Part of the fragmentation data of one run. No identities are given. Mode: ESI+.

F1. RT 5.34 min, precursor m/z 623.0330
(204.9768,0.046) (287.9508,0.050) (289.9432,0.065) (290.9319,0.049) (291.9429,0.060) (329.9594,0.055) (331.9519,0.136) (333.9480,0.046) (351.9599,0.117) (353.9537,0.045) (393.9695,0.256) (413.9762,0.159) (415.9689,0.137) (455.9843,0.173) (457.9800,0.085) (475.9934,0.209) (477.9915,0.412) (478.9846,0.056) (540.0049,1.000) (541.0105,0.104) (558.0179,0.334) (623.0334,0.878)

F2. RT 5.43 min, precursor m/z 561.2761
(112.1170,0.019) (142.9405,0.574) (144.9336,0.027) (147.1188,0.025) (148.0032,0.123) (160.9475,0.031) (184.0537,0.027) (184.0753,0.032) (256.9918,0.020) (347.3133,0.023) (385.3367,0.053) (389.0927,0.022) (501.2704,0.031) (510.2973,0.018) (526.3101,0.019) (527.2770,0.022) (528.2489,0.041) (528.3093,0.146) (529.3183,0.035) (546.3225,0.024) (559.3067,0.028) (561.2811,1.000)

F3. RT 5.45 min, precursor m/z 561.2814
(109.0934,0.023) (141.0181,0.070) (142.9398,0.722) (142.9821,0.026) (144.9273,0.037) (148.0059,0.100) (159.0286,0.023) (163.1638,0.022) (173.0547,0.027) (230.0810,0.026) (235.2159,0.032) (257.2253,0.033) (328.1479,0.030) (365.3287,0.024) (380.1826,0.029) (385.3476,0.051) (386.3173,0.024) (441.3127,0.049) (528.3105,0.131) (546.1288,0.024) (559.2342,0.026) (561.2775,1.000)

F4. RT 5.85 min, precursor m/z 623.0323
(287.9505,0.064) (289.9426,0.103) (291.9382,0.061) (331.9549,0.111) (333.9521,0.060) (351.9584,0.094) (353.9550,0.054) (373.9649,0.060) (393.9677,0.243) (395.9693,0.060) (411.9839,0.059) (413.9754,0.125) (415.9730,0.158) (455.9922,0.204) (457.9836,0.090) (475.9922,0.253) (477.9902,0.382) (540.0067,1.000) (541.0115,0.096) (558.0172,0.344) (559.0239,0.062) (623.0322,0.868)

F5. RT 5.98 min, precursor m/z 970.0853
(175.0350,0.070) (190.0356,0.049) (226.9485,0.046) (237.0994,0.050) (268.7957,0.049) (275.0335,0.046) (343.2029,0.048) (348.9685,0.046) (348.9962,0.109) (349.0598,1.000) (350.0140,0.087) (350.0644,0.222) (350.1983,0.049) (366.9565,0.050) (367.0734,0.085) (643.9780,0.224) (644.0198,0.311) (644.9807,0.052) (645.0312,0.053) (770.8297,0.045) (858.3226,0.047)

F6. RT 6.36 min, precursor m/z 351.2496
(111.0382,0.044) (145.1078,0.037) (153.0567,0.056) (160.9869,0.030) (177.0885,0.036) (181.0521,0.041) (191.0853,0.039) (191.1123,0.072) (209.0632,0.044) (209.1174,1.000) (210.1217,0.140) (219.1045,0.087) (237.1118,0.330) (249.1098,0.043) (255.1237,0.050) (291.1499,0.103) (309.1603,0.042) (349.2373,0.042)

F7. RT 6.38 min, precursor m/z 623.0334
(204.9759,0.048) (289.9419,0.091) (309.9547,0.042) (331.9567,0.141) (351.9552,0.112) (352.9409,0.043) (353.9554,0.085) (373.9623,0.049) (391.9748,0.050) (393.9719,0.238) (395.9671,0.072) (413.9785,0.129) (415.9760,0.141) (455.9834,0.201) (457.9775,0.075) (475.9902,0.213) (477.9893,0.382) (478.9962,0.058) (540.0084,1.000) (541.0139,0.155) (558.0181,0.330) (623.0338,0.927)

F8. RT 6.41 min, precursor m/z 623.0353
(125.9909,0.047) (274.9342,0.066) (289.9435,0.069) (309.9508,0.061) (331.9482,0.092) (333.9510,0.049) (351.9619,0.105) (391.9779,0.048) (393.9698,0.281) (395.9605,0.056) (413.9799,0.155) (415.9729,0.124) (416.9550,0.048) (455.9869,0.200) (457.9773,0.091) (475.9956,0.219) (477.9906,0.366) (478.9879,0.062) (540.0054,1.000) (541.0082,0.134) (558.0184,0.375) (623.0327,0.860)

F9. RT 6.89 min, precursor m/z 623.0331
(269.9362,0.068) (287.9505,0.060) (289.9430,0.083) (290.9230,0.057) (291.9373,0.052) (311.9482,0.065) (331.9520,0.195) (333.9479,0.069) (351.9605,0.126) (393.9700,0.218) (413.9735,0.171) (415.9688,0.152) (455.9903,0.194) (457.9828,0.070) (475.9953,0.259) (477.9901,0.380) (478.9960,0.054) (496.0008,0.048) (540.0038,1.000) (541.0106,0.117) (558.0181,0.333) (623.0311,0.965)

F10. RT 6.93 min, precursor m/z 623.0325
(125.9948,0.061) (289.9436,0.081) (290.9309,0.054) (309.9532,0.058) (329.9591,0.066) (331.9523,0.122) (351.9535,0.119) (373.9697,0.058) (393.9706,0.273) (413.9773,0.167) (415.9730,0.164) (455.9889,0.292) (457.9828,0.090) (475.9908,0.289) (477.9912,0.373) (478.9857,0.055) (539.9022,0.063) (540.0046,1.000) (541.0076,0.114) (558.0119,0.378) (559.0176,0.056) (623.0346,0.985)

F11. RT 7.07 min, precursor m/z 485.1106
(202.0697,0.389) (253.1954,0.459) (319.0994,1.000) (320.1085,0.599) (375.1598,0.500) (376.1707,0.453) (431.2353,0.494)

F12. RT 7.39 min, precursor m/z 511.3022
(116.0416,0.074) (135.0067,0.051) (175.0402,0.062) (222.1226,0.063) (250.1273,0.055) (256.2640,0.087) (287.1500,0.071) (323.2404,0.074) (335.2148,0.069) (342.3006,0.051) (369.1388,0.068) (455.2148,0.065) (509.2820,0.068) (511.3036,1.000)

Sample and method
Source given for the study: animalia
MS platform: maXis
Preparation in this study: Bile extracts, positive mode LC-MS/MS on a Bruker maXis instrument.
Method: positive mode LC-MS/MS, maXis
Material: bile
Project: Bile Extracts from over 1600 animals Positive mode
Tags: Bile Acids, Animals, Bile Salts
